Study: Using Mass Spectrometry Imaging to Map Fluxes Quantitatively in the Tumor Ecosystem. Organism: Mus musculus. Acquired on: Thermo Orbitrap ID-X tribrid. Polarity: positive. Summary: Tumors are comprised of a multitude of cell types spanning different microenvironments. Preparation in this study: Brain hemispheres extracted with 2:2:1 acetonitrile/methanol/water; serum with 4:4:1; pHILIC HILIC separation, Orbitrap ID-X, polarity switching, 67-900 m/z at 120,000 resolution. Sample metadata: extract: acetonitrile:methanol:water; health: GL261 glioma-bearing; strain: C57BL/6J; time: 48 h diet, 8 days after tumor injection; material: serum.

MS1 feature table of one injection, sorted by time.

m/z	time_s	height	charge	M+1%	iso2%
276.196	392	5.2e4	-	-	-
167.107	392	5.1e4	-	-	-
318.138	392	5.1e4	-	-	-
115.075	392	5.1e4	-	-	-
81.053	392	5.0e4	-	-	-
121.101	392	4.9e4	-	-	-
107.060	392	4.9e4	-	-	-
213.148	392	4.8e4	-	-	-
106.068	392	4.7e4	-	-	-
193.047	392	4.7e4	-	-	-
171.076	392	4.6e4	-	-	-
876.743	392	4.6e4	-	-	-
153.091	392	4.5e4	-	-	-
112.076	392	4.4e4	-	-	-
112.039	392	4.4e4	-	-	-
120.056	392	4.1e4	-	-	-
127.073	392	3.9e4	-	-	-
163.133	392	3.9e4	-	-	-
226.180	392	3.9e4	-	-	-
387.180	392	3.8e4	-	-	-
108.068	392	3.8e4	-	-	-
117.066	392	3.7e4	-	-	-
123.117	392	3.6e4	-	-	-
144.102	392	3.6e4	-	-	-
154.038	392	3.3e4	-	-	-
172.152	392	3.2e4	-	-	-
116.034	394	1.2e5	-	-	-
262.051	394	8.2e4	-	-	-
148.076	394	6.7e4	-	-	-
227.060	394	3.2e4	-	-	-
143.154	394	3.2e4	-	-	-
316.131	394	3.1e4	-	-	-
445.234	394	2.7e4	-	-	-
488.358	394	2.5e4	-	-	-
156.138	394	2.2e4	-	-	-
214.180	394	2.1e4	-	-	-
444.332	394	2.0e4	-	-	-
125.096	394	1.9e4	-	-	-
164.107	394	1.8e4	-	-	-
338.342	394	1.8e4	-	-	-
125.060	394	1.8e4	-	-	-
200.164	394	1.6e4	-	-	-
107.086	394	1.5e4	-	-	-
255.159	394	1.5e4	-	-	-
432.238	394	1.4e4	-	-	-
259.190	394	1.4e4	-	-	-
214.144	394	1.3e4	-	-	-
177.127	394	1.2e4	-	-	-
130.053	396	6.9e4	-	-	-
155.043	400	1.5e5	-	-	-
177.025	400	5.9e4	-	-	-
365.106	400	2.8e4	-	-	-
285.119	400	2.3e4	-	-	-
173.092	400	2.2e4	-	-	-
126.022	400	1.3e4	-	-	-
123.093	400	1.1e4	-	-	-
141.114	400	8.7e3	-	-	-
86.060	402	8.5e4	-	-	-
87.044	402	7.3e4	-	-	-
178.059	402	3.1e4	-	-	-
258.920	402	1.2e4	-	-	-
193.122	402	1.0e4	-	-	-
135.081	402	7.8e3	-	-	-
103.087	402	6.6e3	-	-	-
195.003	405	4.6e4	-	-	-
173.021	405	4.5e4	-	-	-
272.980	405	4.1e4	-	-	-
250.998	405	4.0e4	-	-	-
198.013	405	2.8e4	-	-	-
266.123	405	1.2e4	-	-	-
138.055	405	1.1e4	-	-	-
188.071	405	1.0e4	-	-	-
168.044	407	1.2e5	-	-	-
156.073	407	4.5e4	-	-	-
282.058	407	4.4e4	-	-	-
112.087	407	2.6e4	-	-	-
251.185	407	9.3e3	-	-	-
148.097	407	9.0e3	-	-	-
205.082	409	1.4e5	-	-	-
201.984	409	1.1e5	-	-	-
207.089	409	9.1e4	-	-	-
206.085	409	7.4e4	-	-	-
128.032	409	6.7e4	-	-	-
208.092	409	6.1e4	-	-	-
898.918	409	6.1e4	2	89	-
120.011	409	5.5e4	-	-	-
91.049	409	4.4e4	-	-	-
211.092	409	4.4e4	-	-	-
184.027	409	4.3e4	-	-	-
156.080	409	4.3e4	-	-	-
599.615	409	3.7e4	3	122	-
209.095	409	3.5e4	-	-	-
90.046	409	3.3e4	-	-	-
111.068	409	3.2e4	-	-	-
210.099	409	2.5e4	-	-	-
78.046	409	2.3e4	-	-	-
203.114	409	2.1e4	-	-	-
188.055	409	1.6e4	-	-	-
209.165	409	7.0e3	-	-	-
283.142	411	1.2e5	-	-	-
177.070	411	8.5e4	-	-	-
176.962	411	6.7e4	-	-	-
89.043	411	6.4e4	-	-	-
176.067	411	6.3e4	-	-	-
284.146	411	6.2e4	-	-	-
178.073	411	5.9e4	-	-	-
82.053	411	5.0e4	-	-	-
179.077	411	4.8e4	-	-	-
301.111	411	4.8e4	-	-	-
300.108	411	4.7e4	-	-	-
216.063	411	4.6e4	-	-	-
157.074	411	4.2e4	-	-	-
302.114	411	4.1e4	-	-	-
180.080	411	3.9e4	-	-	-
303.118	411	3.1e4	-	-	-
299.104	411	3.1e4	-	-	-
298.101	411	3.1e4	-	-	-
177.123	411	2.9e4	-	-	-
106.052	411	2.9e4	-	-	-
253.008	411	2.5e4	-	-	-
172.097	411	9.6e3	-	-	-
400.306	411	7.7e3	-	-	-
164.007	411	6.1e3	-	-	-
121.071	413	8.6e4	-	-	-
306.149	413	4.4e4	-	-	-
101.035	413	4.1e4	-	-	-
307.152	413	3.8e4	-	-	-
308.156	413	3.0e4	-	-	-
309.159	413	2.2e4	-	-	-
238.045	413	2.2e4	-	-	-
304.121	413	1.9e4	-	-	-
330.986	413	1.8e4	-	-	-
145.979	413	1.5e4	-	-	-
144.979	413	1.5e4	-	-	-
244.129	413	1.2e4	-	-	-
133.101	413	1.1e4	-	-	-
227.114	416	6.0e4	-	-	-
350.016	416	3.0e4	-	-	-
228.117	416	2.3e4	-	-	-
229.121	416	2.1e4	-	-	-
91.095	416	8.7e3	-	-	-
230.124	418	1.9e4	-	-	-
159.072	418	1.8e4	-	-	-
135.112	418	1.6e4	-	-	-
141.091	418	1.3e4	-	-	-
256.263	418	1.2e4	-	-	-
149.096	418	1.1e4	-	-	-
160.074	418	1.0e4	-	-	-
156.102	418	9.5e3	-	-	-
93.070	418	9.4e3	-	-	-
482.363	418	9.1e3	-	-	-
167.082	418	6.8e3	-	-	-
210.087	418	6.5e3	-	-	-
115.058	420	8.1e4	-	-	-
202.098	420	6.3e4	-	-	-
221.070	420	4.6e4	-	-	-
215.062	420	4.0e4	-	-	-
220.067	420	4.0e4	-	-	-
374.184	420	3.9e4	-	-	-
214.059	420	3.7e4	-	-	-
177.102	420	3.6e4	-	-	-
203.102	420	3.5e4	-	-	-
375.188	420	3.4e4	-	-	-
177.111	420	2.9e4	-	-	-
142.069	420	2.9e4	-	-	-
177.101	420	2.8e4	-	-	-
159.080	420	2.3e4	-	-	-
130.098	420	2.0e4	-	-	-
158.118	420	1.7e4	-	-	-
127.050	420	1.5e4	-	-	-
96.064	420	1.1e4	-	-	-
279.093	420	9.8e3	-	-	-
131.082	420	9.2e3	-	-	-
123.102	420	8.3e3	-	-	-
115.078	422	1.2e5	-	-	-
72.072	422	1.1e5	-	-	-
352.202	422	1.0e5	-	-	-
71.068	422	9.5e4	-	-	-
114.055	422	8.5e4	-	-	-
116.081	422	8.4e4	-	-	-
182.123	422	8.3e4	-	-	-
353.206	422	8.2e4	-	-	-
165.097	422	7.8e4	-	-	-
133.097	422	7.3e4	1	16	-
235.092	422	6.4e4	-	-	-
354.209	422	5.9e4	-	-	-
73.075	422	5.4e4	-	-	-
351.199	422	4.9e4	-	-	-
238.103	422	4.7e4	-	-	-
237.099	422	4.6e4	-	-	-
87.063	422	3.9e4	-	-	-
236.096	422	3.8e4	-	-	-
141.066	422	3.7e4	-	-	-
355.212	422	3.7e4	-	-	-
74.079	422	2.8e4	-	-	-
131.101	422	2.6e4	-	-	-
239.106	422	2.3e4	-	-	-
118.097	422	2.0e4	-	-	-
349.018	422	1.8e4	-	-	-
608.089	422	1.7e4	-	-	-
240.109	422	1.5e4	-	-	-
119.081	422	1.3e4	-	-	-
331.173	422	1.2e4	-	-	-
92.016	422	1.1e4	-	-	-
119.100	422	1.1e4	-	-	-
135.117	422	7.0e3	-	-	-
212.043	424	1.2e5	-	-	-
106.053	424	2.4e4	-	-	-
122.027	424	1.2e4	-	-	-
143.082	424	9.5e3	-	-	-
128.107	424	6.8e3	-	-	-
820.868	426	1.8e5	2	92	-
244.041	426	3.9e4	-	-	-
151.984	426	3.7e4	-	-	-
284.995	426	2.6e4	-	-	-
157.170	426	2.2e4	-	-	-
137.046	426	2.2e4	-	-	-
278.987	426	1.5e4	-	-	-
836.374	426	1.2e4	-	-	-
151.112	426	1.1e4	-	-	-
115.050	426	1.1e4	-	-	-
283.175	426	1.0e4	-	-	-
85.076	426	9.0e3	-	-	-
209.117	426	8.2e3	-	-	-
234.149	426	7.8e3	-	-	-
181.142	426	7.2e3	-	-	-
118.123	429	4.7e4	-	-	-
204.134	429	1.8e4	-	-	-
831.859	429	1.5e4	2	111	-
774.358	429	1.4e4	2	147	-
215.175	429	1.0e4	-	-	-
290.160	429	8.6e3	-	-	-
221.117	429	7.7e3	-	-	-
146.983	429	7.2e3	-	-	-
262.103	431	4.7e4	-	-	-
263.107	431	3.6e4	-	-	-
264.110	431	2.9e4	-	-	-
265.113	431	2.7e4	-	-	-
770.345	431	1.9e4	-	-	-
266.117	431	1.4e4	-	-	-
134.071	431	1.4e4	-	-	-
773.354	431	1.0e4	-	-	-
186.112	431	9.6e3	-	-	-
142.026	433	5.7e4	-	-	-
176.086	433	1.8e4	-	-	-
164.008	433	1.7e4	-	-	-
182.190	433	1.5e4	-	-	-
220.004	433	1.4e4	-	-	-
209.165	433	7.6e3	-	-	-
277.180	433	7.3e3	-	-	-
153.074	433	7.2e3	-	-	-
130.162	433	6.4e3	-	-	-
193.159	433	6.2e3	-	-	-
209.154	433	5.5e3	-	-	-
428.037	435	6.5e4	-	-	-
166.086	435	3.6e4	-	-	-
254.939	435	1.9e4	-	-	-
172.072	435	1.6e4	-	-	-
369.061	435	1.1e4	-	-	-
168.066	435	9.3e3	-	-	-
129.139	435	8.8e3	-	-	-
278.910	435	8.3e3	-	-	-
309.973	435	6.9e3	-	-	-
150.058	435	6.8e3	-	-	-
721.507	435	6.4e3	-	-	-
134.060	435	6.3e3	-	-	-
147.080	435	6.3e3	-	-	-
177.127	435	6.0e3	-	-	-
137.096	437	2.2e4	-	-	-
253.008	437	1.3e4	-	-	-
97.028	437	1.0e4	-	-	-
99.080	437	9.3e3	-	-	-
432.238	437	9.0e3	-	-	-
146.118	437	8.9e3	-	-	-
105.074	437	8.9e3	-	-	-
316.895	437	7.8e3	-	-	-
240.142	437	7.3e3	-	-	-
226.144	437	6.8e3	-	-	-
117.066	437	6.5e3	-	-	-
146.984	437	5.6e3	-	-	-
118.065	440	7.8e4	-	-	-
178.993	440	3.0e4	-	-	-
122.094	440	2.4e4	-	-	-
138.066	440	1.7e4	-	-	-
179.996	440	1.3e4	-	-	-
269.247	440	1.2e4	-	-	-
180.999	440	1.2e4	-	-	-
106.065	440	1.2e4	-	-	-
680.480	440	1.1e4	-	-	-
173.117	440	1.0e4	-	-	-
360.858	440	9.4e3	-	-	-
182.003	440	9.1e3	-	-	-
261.121	440	7.2e3	-	-	-
356.887	440	6.9e3	-	-	-
198.185	440	5.6e3	-	-	-
246.134	440	5.2e3	-	-	-
73.076	442	1.5e4	-	-	-
268.104	442	1.4e4	-	-	-
284.295	442	7.9e3	-	-	-
168.102	442	6.7e3	-	-	-
107.049	442	6.2e3	-	-	-
318.191	442	6.2e3	-	-	-
198.112	442	6.0e3	-	-	-
300.892	444	2.2e4	-	-	-
113.035	444	1.5e4	-	-	-
135.080	444	8.2e3	-	-	-
167.081	444	7.0e3	-	-	-
237.148	444	5.4e3	-	-	-
176.962	446	3.5e4	-	-	-
377.146	446	2.8e4	-	-	-
372.190	446	2.4e4	-	-	-
276.921	446	1.7e4	-	-	-
203.053	446	1.5e4	-	-	-
283.019	446	1.3e4	-	-	-
181.122	446	1.2e4	-	-	-
236.899	446	1.1e4	-	-	-
147.092	446	6.6e3	-	-	-
454.347	446	6.3e3	-	-	-
121.065	446	6.1e3	-	-	-
85.040	446	6.0e3	-	-	-
167.143	446	5.3e3	-	-	-
220.925	448	6.9e4	-	-	-
156.081	448	3.0e4	-	-	-
110.074	448	2.5e4	-	-	-
367.066	448	2.3e4	-	-	-
338.886	448	1.9e4	-	-	-
316.904	448	1.7e4	-	-	-
287.018	448	1.7e4	-	-	-
262.907	448	9.8e3	-	-	-
340.884	448	8.7e3	-	-	-
482.363	448	8.3e3	-	-	-
179.126	448	6.5e3	-	-	-
335.130	448	5.9e3	-	-	-
173.165	448	5.6e3	-	-	-
219.138	448	5.6e3	-	-	-
142.948	451	5.0e4	-	-	-
164.930	451	3.2e4	-	-	-
298.903	451	1.5e4	-	-	-
360.868	451	1.3e4	-	-	-
156.083	451	1.2e4	-	-	-
88.114	451	1.0e4	-	-	-
157.086	451	6.3e3	-	-	-
144.138	451	6.0e3	-	-	-
394.881	451	6.0e3	-	-	-
527.158	453	9.5e3	-	-	-
180.904	453	7.8e3	-	-	-
242.907	455	1.5e4	-	-	-
522.203	455	9.8e3	-	-	-
209.033	455	9.6e3	-	-	-
393.298	455	8.6e3	-	-	-
157.082	455	8.4e3	-	-	-
178.059	457	9.0e4	-	-	-
156.073	457	3.3e4	-	-	-
354.908	457	2.2e4	-	-	-
144.979	457	1.4e4	-	-	-
161.096	457	1.1e4	-	-	-
416.873	457	6.3e3	-	-	-
215.128	457	5.7e3	-	-	-
223.075	460	3.4e4	-	-	-
105.954	460	1.6e4	-	-	-
186.912	460	8.6e3	-	-	-
168.007	460	7.7e3	-	-	-
193.134	460	7.7e3	-	-	-
251.989	460	6.9e3	-	-	-
89.071	460	6.2e3	-	-	-
399.144	462	7.4e4	1	14	-
276.155	462	7.0e4	-	-	-
278.162	462	3.4e4	-	-	-
277.159	462	3.1e4	-	-	-
279.165	462	2.3e4	-	-	-
293.136	462	1.2e4	-	-	-
280.169	462	1.2e4	-	-	-
139.988	462	9.1e3	-	-	-
153.074	462	8.1e3	-	-	-
123.102	462	8.0e3	-	-	-
122.081	462	6.3e3	-	-	-
226.144	462	6.2e3	-	-	-
107.073	462	6.1e3	-	-	-
103.087	462	5.9e3	-	-	-
98.096	462	5.6e3	-	-	-
110.074	464	2.6e4	-	-	-
151.096	464	2.4e4	-	-	-
291.130	464	1.6e4	-	-	-
292.133	464	1.4e4	-	-	-
163.075	464	1.0e4	-	-	-
294.140	464	9.1e3	-	-	-
87.044	464	6.3e3	-	-	-
156.074	466	3.5e4	-	-	-
232.140	466	2.2e4	-	-	-
483.015	466	1.7e4	-	-	-
359.155	466	1.0e4	-	-	-
171.138	466	9.1e3	-	-	-
250.051	466	7.3e3	-	-	-
128.143	466	7.2e3	-	-	-
146.984	466	7.1e3	-	-	-
179.118	466	6.1e3	-	-	-
370.074	468	7.9e4	-	-	-
372.080	468	5.3e4	-	-	-
371.077	468	5.1e4	-	-	-
373.084	468	4.1e4	-	-	-
